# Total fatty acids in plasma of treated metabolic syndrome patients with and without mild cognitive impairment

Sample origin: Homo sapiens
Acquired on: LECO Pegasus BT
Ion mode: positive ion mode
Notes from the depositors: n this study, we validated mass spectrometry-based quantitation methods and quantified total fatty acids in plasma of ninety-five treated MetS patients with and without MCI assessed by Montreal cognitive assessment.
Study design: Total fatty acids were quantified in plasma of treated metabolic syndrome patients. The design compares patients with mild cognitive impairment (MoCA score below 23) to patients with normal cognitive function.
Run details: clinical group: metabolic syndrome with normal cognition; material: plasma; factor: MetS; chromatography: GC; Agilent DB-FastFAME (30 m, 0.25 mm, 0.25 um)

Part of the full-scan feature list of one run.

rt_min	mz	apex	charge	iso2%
6.42	74.015	9.2e1	-	-
10.42	55.054	1.8e4	-	-
13.28	55.054	3.6e3	-	-
18.93	79.054	4.3e3	-	-
18.93	67.054	2.6e3	-	-
22.20	74.016	1.2e2	-	-
